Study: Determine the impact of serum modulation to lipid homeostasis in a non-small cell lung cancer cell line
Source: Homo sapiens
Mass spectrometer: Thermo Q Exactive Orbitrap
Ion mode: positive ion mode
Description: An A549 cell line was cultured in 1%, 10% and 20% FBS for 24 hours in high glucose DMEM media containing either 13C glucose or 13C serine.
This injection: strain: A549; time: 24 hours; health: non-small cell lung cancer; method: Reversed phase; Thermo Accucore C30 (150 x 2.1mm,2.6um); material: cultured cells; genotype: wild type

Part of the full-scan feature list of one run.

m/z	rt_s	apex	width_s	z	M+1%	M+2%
624.591	995	1.4e5	21	1	47	-
776.519	995	1.3e5	9	-	-	-
796.565	995	1.1e5	10	-	-	-
762.564	996	3.1e5	8	-	-	-
884.597	996	1.1e5	11	1	62	-
767.581	996	3.7e5	9	1	43	-
760.557	996	2.9e5	8	-	-	-
366.372	997	6.5e5	30	-	-	-
755.620	997	1.9e5	22	-	-	-
763.275	998	1.3e5	5	-	-	-
708.551	999	1.8e5	10	-	-	-
340.356	999	5.4e5	20	1	22	-
726.503	999	3.9e5	21	1	49	-
564.429	999	2.1e5	13	-	-	-
765.515	999	1.3e5	8	-	-	-
724.588	1000	3.9e5	20	-	-	-
700.234	1000	2.9e5	9	1	56	-
676.527	1000	2.0e5	13	1	51	-
367.375	1000	1.6e5	26	-	-	-
326.128	1000	1.3e5	204	-	-	-
722.581	1000	4.8e5	21	-	-	-
726.595	1000	2.7e5	20	-	-	-
341.099	1000	1.7e5	137	-	-	-
721.556	1000	1.6e5	9	-	-	-
794.553	1000	1.2e5	10	-	-	-
833.578	1002	6.3e5	17	-	-	-
720.553	1002	4.5e5	9	-	-	-
569.382	1002	1.1e5	13	-	-	-
758.284	1004	2.0e5	5	1	28	-
776.295	1005	5.8e5	5	1	30	-
796.261	1005	3.7e5	5	1	28	-
798.277	1005	3.6e5	5	1	26	-
753.522	1005	2.1e5	19	-	-	-
756.531	1005	2.1e5	12	-	-	-
608.464	1005	2.1e5	9	1	36	-
793.322	1005	2.0e5	5	1	26	-
774.279	1005	6.3e5	6	1	38	-
791.306	1005	5.1e5	5	1	32	-
751.607	1005	2.9e5	20	-	-	-
716.522	1005	1.9e5	12	-	-	-
742.537	1005	1.7e5	21	-	-	-
891.299	1005	1.6e5	6	-	-	-
837.640	1005	1.5e5	5	1	43	-
923.290	1005	1.3e5	19	-	-	-
854.646	1005	1.3e5	6	-	-	-
729.526	1005	1.1e5	10	-	-	-
877.633	1006	6.7e5	6	1	48	15
513.536	1006	1.3e5	6	-	-	-
755.527	1006	5.0e5	23	-	-	-
752.519	1007	4.7e5	28	-	-	-
749.600	1007	3.5e5	21	1	51	-
761.548	1007	1.1e5	10	-	-	-
753.613	1008	2.4e5	27	1	49	-
691.500	1008	1.6e5	7	-	-	-
752.610	1008	1.6e5	20	-	-	-
736.557	1009	1.1e6	28	-	-	-
688.490	1009	1.6e5	8	1	48	-
795.562	1010	2.7e5	27	-	-	-
663.416	1010	4.4e5	6	1	38	-
745.548	1010	2.0e5	16	1	35	-
878.565	1010	1.6e5	9	-	-	-
338.217	1011	1.2e5	319	-	-	-
859.594	1012	5.7e5	9	1	52	-
879.568	1012	2.0e5	7	-	-	-
697.585	1012	8.3e5	7	1	42	89
695.578	1012	6.1e5	8	1	47	-
701.598	1012	4.0e5	8	1	42	47
693.571	1012	3.6e5	8	1	44	-
297.082	1012	3.4e5	346	-	-	-
792.552	1013	3.6e5	10	1	52	-
738.506	1014	6.9e5	7	1	48	-
741.516	1014	4.1e5	6	1	41	-
694.528	1015	4.9e5	9	-	-	-
905.584	1016	4.2e5	8	1	43	28
902.574	1016	1.6e5	8	1	47	33
910.538	1016	1.2e5	6	1	58	-
700.548	1016	7.8e5	10	-	-	-
703.558	1016	7.2e5	9	1	61	72
628.527	1016	1.1e5	7	1	51	-
699.545	1017	6.1e5	10	-	-	-
232.075	1017	1.6e5	155	-	-	-
698.541	1017	6.8e5	10	-	-	-
707.571	1017	2.4e5	10	1	38	-
632.276	1017	2.0e5	5	-	-	-
447.346	1017	1.5e5	10	-	-	-
649.302	1017	1.4e5	5	-	-	-
586.437	1018	5.3e5	6	1	41	-
722.568	1018	2.7e5	19	-	-	-
348.201	1018	1.5e5	327	-	-	-
818.568	1018	3.8e5	9	1	54	21
662.510	1019	1.5e5	10	-	-	-
891.300	1020	3.1e5	5	1	30	-
874.273	1020	1.4e5	5	-	-	-
821.578	1020	5.0e5	12	1	51	-
503.106	1021	2.6e5	19	1	34	-
802.534	1022	9.7e5	9	1	44	15
805.544	1022	5.9e5	9	-	-	-
815.576	1022	1.8e5	8	-	-	-
813.570	1022	1.5e5	6	-	-	-
717.515	1022	1.4e5	10	-	-	-
285.184	1022	1.1e5	198	-	-	-
744.532	1022	1.1e5	6	-	-	-
640.586	1023	6.1e5	8	1	43	-
724.557	1023	6.0e5	9	-	-	-
714.504	1023	2.0e5	13	1	40	-
463.130	1023	1.9e5	364	-	-	-
322.077	1023	1.8e5	397	-	-	-
720.496	1023	1.5e5	6	-	-	-
728.569	1024	7.8e5	29	-	-	-
730.576	1024	5.4e5	20	-	-	-
303.143	1024	2.1e5	333	-	-	-
429.088	1024	1.2e5	302	-	-	-
675.588	1024	4.5e5	6	1	42	-
389.111	1024	2.3e5	230	-	-	-
519.138	1024	2.3e5	18	1	36	-
324.201	1024	1.9e5	246	-	-	-
513.536	1024	1.9e5	6	1	40	-
240.109	1024	1.7e5	72	-	-	-
814.573	1024	1.3e5	6	-	-	-
715.580	1025	1.1e6	5	1	39	11
692.593	1025	1.5e5	6	-	-	-
828.549	1025	6.1e5	10	1	56	-
236.112	1026	3.6e5	280	-	-	-
372.099	1026	1.5e5	115	-	-	-
341.108	1027	5.2e5	251	-	-	-
798.278	1027	2.2e5	5	1	32	-
832.563	1027	1.9e5	8	-	-	-
415.127	1027	1.5e5	253	-	-	-
820.275	1027	1.1e5	11	-	-	-
738.542	1027	3.2e5	9	1	48	-
708.553	1027	3.0e5	11	1	46	-
776.296	1027	1.9e5	6	-	-	-
670.547	1027	1.4e5	11	-	-	-
338.180	1028	1.3e5	402	-	-	-
667.536	1028	1.0e6	10	1	40	16
673.556	1028	2.0e5	10	-	-	-
519.513	1028	1.6e5	6	-	-	-
674.559	1028	1.5e5	10	-	-	-
677.571	1028	1.4e5	12	-	-	-
771.563	1029	7.7e5	9	1	55	16
665.530	1029	5.2e5	11	1	35	-
885.609	1029	3.1e5	13	1	60	91
818.277	1029	1.9e5	9	-	-	-
675.563	1029	1.7e5	10	-	-	-
671.550	1029	1.6e5	10	-	-	-
672.553	1029	1.5e5	11	-	-	-
281.050	1029	1.5e5	98	-	-	-
790.535	1029	1.2e5	8	-	-	-
833.564	1029	1.2e5	7	-	-	-
756.590	1030	2.4e5	5	-	-	-
819.278	1030	1.6e5	8	-	-	-
607.390	1031	4.5e5	6	1	36	-
521.528	1031	3.8e5	8	1	35	-
688.527	1031	2.8e5	25	-	-	-
1194.816	1031	8.9e5	9	1	77	35
538.555	1031	4.7e5	8	1	38	-
760.488	1031	1.8e5	6	1	50	-
624.416	1032	3.2e5	6	1	36	-
749.543	1032	2.6e5	6	1	64	96
753.557	1032	1.8e5	5	-	-	-
748.541	1032	1.7e5	6	-	-	-
763.497	1032	1.3e5	5	-	-	-
708.496	1032	1.2e5	5	1	56	-
741.516	1032	8.8e5	6	1	47	-
608.597	1032	2.1e5	9	1	41	-
223.063	1033	4.7e5	351	-	-	-
883.603	1033	1.7e5	13	1	73	-
737.579	1033	1.3e5	8	-	-	-
734.568	1034	7.3e5	9	1	40	15
693.552	1034	4.7e5	15	1	38	-
568.565	1034	3.1e5	8	-	-	-
712.525	1034	1.1e5	14	-	-	-
819.560	1034	1.1e5	6	-	-	-
816.550	1034	1.1e5	11	-	-	-
790.517	1035	1.2e5	8	-	-	-
466.534	1035	6.7e5	6	1	38	-
808.486	1035	1.4e5	6	-	-	-
454.337	1035	1.2e5	236	-	-	-
573.520	1036	1.8e5	7	1	47	-
250.086	1036	1.5e5	121	-	-	-
551.539	1036	1.5e5	8	-	-	-
623.503	1036	1.4e5	7	-	-	-
786.503	1036	4.0e5	6	1	43	22
882.600	1036	2.8e5	13	-	-	-
789.513	1036	2.5e5	7	-	-	-
569.568	1036	1.1e5	6	-	-	-
261.087	1037	2.9e5	212	-	-	-
638.607	1037	1.2e5	10	1	45	-
696.495	1038	5.7e5	7	1	46	-
699.505	1038	1.2e5	4	-	-	-
834.217	1039	6.2e5	13	1	71	60
691.573	1039	4.4e5	8	1	39	-
754.586	1039	3.4e5	20	-	-	-
702.505	1039	1.1e5	5	-	-	-
723.554	1039	2.8e5	5	-	-	-
779.537	1039	2.4e5	10	-	-	-
766.586	1040	8.7e5	12	-	-	-
736.556	1040	7.9e5	7	-	-	-
763.575	1040	7.5e5	12	-	-	-
714.541	1040	3.3e5	8	-	-	-
804.550	1040	3.3e5	8	-	-	-
716.557	1040	2.1e5	4	-	-	-
778.572	1040	1.3e5	12	-	-	-
689.531	1040	1.2e5	22	-	-	-
738.563	1040	1.1e6	8	-	-	-
765.582	1040	1.1e6	12	-	-	-
764.578	1040	7.9e5	11	-	-	-
753.582	1040	5.4e5	20	-	-	-
773.608	1040	4.2e5	16	1	33	39
752.578	1040	3.7e5	11	-	-	-
839.584	1040	3.3e5	9	-	-	-
751.576	1040	3.2e5	24	-	-	-
722.566	1040	1.4e5	4	-	-	-
837.579	1040	1.3e5	3	-	-	-
831.558	1041	8.8e5	12	1	39	15
768.592	1041	8.8e5	12	-	-	-
755.589	1041	6.7e5	18	-	-	-
757.594	1041	5.7e5	20	1	47	-
755.529	1041	5.4e5	11	-	-	-
493.471	1041	5.3e5	47	-	-	-
841.592	1041	4.5e5	8	1	56	72
778.534	1041	4.1e5	11	-	-	-
783.513	1041	2.9e5	5	-	-	-
540.502	1041	1.8e5	5	-	-	-
267.171	1041	1.6e5	45	-	-	-
838.581	1041	1.4e5	6	-	-	-
845.605	1041	1.4e5	6	-	-	-
752.518	1042	6.7e5	11	1	60	-
776.557	1042	2.2e5	9	-	-	-
388.393	1042	1.6e5	9	-	-	-
406.138	1042	1.1e5	136	-	-	-
734.583	1042	8.1e5	7	-	-	-
730.571	1042	7.3e5	6	-	-	-
726.055	1042	4.7e5	6	-	-	-
741.606	1042	3.4e5	6	1	38	90
255.100	1042	2.2e5	235	-	-	-
826.633	1042	1.9e5	13	-	-	-
501.382	1042	1.2e5	50	-	-	-
759.600	1043	3.4e5	3	1	45	-
772.604	1043	3.3e5	13	-	-	-
830.555	1043	2.6e5	10	-	-	-
844.602	1043	1.6e5	6	-	-	-
747.627	1043	1.5e5	6	-	-	-
832.238	1043	1.3e5	25	-	-	-
319.283	1043	1.2e5	6	-	-	-
766.569	1043	4.9e5	8	-	-	-
715.065	1043	3.4e5	6	-	-	-
756.591	1043	3.3e5	9	-	-	-
745.621	1043	2.1e5	6	-	-	-
1081.352	1043	1.7e5	3	2	82	-
666.481	1043	1.7e5	10	-	-	-
844.521	1043	1.7e5	9	-	-	-
1065.846	1043	1.5e5	5	2	173	-
614.177	1043	1.1e5	9	-	-	-
776.577	1044	8.2e5	6	1	49	-
736.591	1044	6.4e5	7	-	-	-
731.666	1044	3.0e5	6	-	-	-
840.588	1044	2.6e5	9	-	-	-
1009.825	1044	2.1e5	9	-	-	-
744.617	1044	1.7e5	4	-	-	-
343.294	1044	1.4e5	42	-	-	-
730.068	1044	1.2e5	6	-	-	-
828.548	1044	1.1e6	9	1	56	-
848.634	1044	3.5e5	11	-	-	-
858.577	1044	3.3e5	9	-	-	-
685.563	1044	2.7e5	9	-	-	-
941.670	1044	2.0e5	7	-	-	-
787.525	1044	1.7e5	4	-	-	-
847.531	1044	1.6e5	8	-	-	-
276.951	1044	1.4e5	6	-	-	-
373.097	1044	1.1e5	204	-	-	-
845.625	1045	7.3e5	11	-	-	-
843.619	1045	6.3e5	10	1	80	-
849.639	1045	4.0e5	11	-	-	-
675.506	1045	2.4e5	51	-	-	-
775.251	1045	1.9e5	7	-	-	-
572.326	1045	1.8e5	12	-	-	-
841.612	1046	4.5e5	10	-	-	-
1076.836	1046	2.2e5	6	2	129	-
851.646	1046	1.7e5	10	-	-	-
712.337	1046	1.6e5	32	-	-	-
371.325	1046	1.2e5	28	-	-	-
723.047	1046	1.2e5	4	-	-	-
847.633	1046	6.7e5	11	-	-	-
842.615	1046	4.8e5	9	-	-	-
587.272	1046	2.0e5	24	-	-	-
747.501	1046	2.0e5	8	-	-	-
727.058	1046	1.8e5	3	-	-	-
752.598	1046	1.8e5	6	-	-	-
615.449	1046	1.1e5	6	-	-	-
738.551	1047	9.8e5	5	-	-	-
742.564	1047	5.3e5	4	-	-	-
846.629	1047	4.5e5	10	-	-	-
746.578	1047	4.3e5	3	-	-	-
774.250	1047	2.9e5	10	-	-	-
743.530	1047	2.5e5	5	-	-	-
740.557	1047	9.9e5	7	-	-	-
736.544	1047	8.8e5	4	-	-	-
747.581	1047	6.1e5	3	1	58	80
734.537	1047	4.6e5	4	-	-	-
748.504	1047	1.7e5	7	-	-	-
731.526	1048	1.1e6	7	-	-	-
857.574	1048	7.6e5	9	-	-	-
861.608	1048	6.7e5	16	1	63	68
767.566	1048	4.8e5	4	-	-	-
744.491	1048	4.5e5	7	1	38	-
753.601	1048	3.2e5	5	-	-	-
753.560	1048	1.9e5	9	-	-	-
850.642	1048	1.8e5	10	-	-	-
552.271	1048	1.3e5	8	-	-	-
854.564	1048	6.8e5	11	1	51	30
751.594	1048	4.2e5	6	-	-	-
676.525	1048	2.8e5	12	1	59	-
737.639	1048	2.3e5	7	-	-	-
825.598	1049	3.0e5	12	1	54	-
544.455	1049	2.6e5	14	-	-	-
859.580	1049	1.4e5	11	-	-	-
568.533	1050	8.4e5	6	1	36	-
772.573	1050	4.3e5	16	-	-	-
822.587	1050	2.6e5	15	-	-	-
786.537	1050	2.2e5	5	-	-	-
623.309	1050	2.1e5	77	-	-	-
832.238	1050	1.5e5	6	-	-	-
762.528	1050	2.0e5	4	-	-	-
559.424	1050	1.8e5	54	-	-	-
338.216	1050	1.4e5	6	-	-	-
429.087	1050	1.4e5	4	-	-	-
396.294	1051	3.2e5	5	-	-	-
630.189	1051	2.0e5	9	-	-	-
765.662	1051	1.8e5	5	-	-	-
612.162	1051	1.5e5	14	-	-	-
594.483	1051	1.5e5	5	-	-	-
760.605	1051	1.5e5	5	-	-	-
851.614	1051	1.4e5	5	-	-	-
833.239	1051	1.4e5	6	-	-	-
565.528	1051	1.1e6	5	1	39	-
542.539	1051	5.5e5	5	-	-	-
820.582	1051	5.3e5	12	-	-	-
507.525	1051	2.9e5	6	-	-	-
776.588	1051	2.1e5	3	-	-	-
849.607	1051	1.8e5	6	-	-	-
760.553	1052	9.5e5	5	-	-	-
779.537	1052	2.8e5	19	-	-	-
825.531	1052	2.5e5	10	-	-	-
596.166	1052	1.9e5	9	-	-	-
1278.098	1052	1.9e5	5	-	-	-
776.527	1052	1.4e5	9	-	-	-
793.582	1052	5.9e5	5	1	62	-
524.529	1052	4.7e5	5	-	-	-
884.613	1052	3.1e5	7	-	-	-
794.259	1052	2.9e5	9	3	123	-
760.625	1052	2.8e5	6	-	-	-
777.531	1052	2.6e5	7	-	-	-
752.069	1052	2.4e5	7	1	73	-
1297.072	1052	1.8e5	4	-	-	-
759.550	1053	7.6e5	3	-	-	-
811.286	1053	6.7e5	6	1	32	31
771.590	1053	6.0e5	6	-	-	-
773.517	1053	5.6e5	9	1	62	-
773.597	1053	4.5e5	5	1	36	81
749.060	1053	3.5e5	5	-	-	-
271.311	1053	3.2e5	6	-	-	-
745.045	1053	2.5e5	3	-	-	-
822.521	1053	2.5e5	14	-	-	-
661.525	1053	2.3e5	5	-	-	-
232.075	1053	1.9e5	3	-	-	-
1135.360	1053	1.5e5	5	-	-	-
781.602	1053	1.3e5	5	-	-	-
768.580	1054	9.8e5	15	-	-	-
714.504	1054	1.7e5	4	-	-	-
821.585	1054	2.8e5	9	-	-	-
758.283	1054	2.6e5	8	-	-	-
751.067	1054	2.6e5	5	-	-	-
1118.343	1054	1.8e5	4	-	-	-
779.570	1055	8.1e5	7	1	31	59
763.654	1055	6.4e5	16	-	-	-
823.593	1055	6.3e5	20	-	-	-
522.596	1055	5.7e5	9	-	-	-
771.543	1055	4.0e5	5	-	-	-
772.593	1055	3.0e5	6	-	-	-
494.475	1055	2.3e5	26	-	-	-
775.523	1055	2.0e5	8	-	-	-
686.180	1055	1.3e5	3	-	-	-
773.550	1055	7.5e5	5	-	-	-
772.546	1055	3.6e5	5	-	-	-
887.623	1055	2.3e5	22	-	-	-
1130.841	1055	2.1e5	5	2	98	-
750.063	1055	1.8e5	10	-	-	-
454.336	1055	1.8e5	7	-	-	-
712.336	1055	1.3e5	4	-	-	-
525.272	1056	2.3e5	47	-	-	-
774.553	1056	6.8e5	6	-	-	-
678.541	1056	5.7e5	10	-	-	-
523.599	1056	3.2e5	6	-	-	-
1151.844	1056	2.1e5	8	-	-	-
756.588	1056	1.9e5	6	-	-	-
889.630	1056	1.9e5	16	-	-	-
823.530	1056	1.9e5	10	-	-	-
1129.339	1056	1.8e5	6	-	-	-
1145.357	1056	1.8e5	5	-	-	-
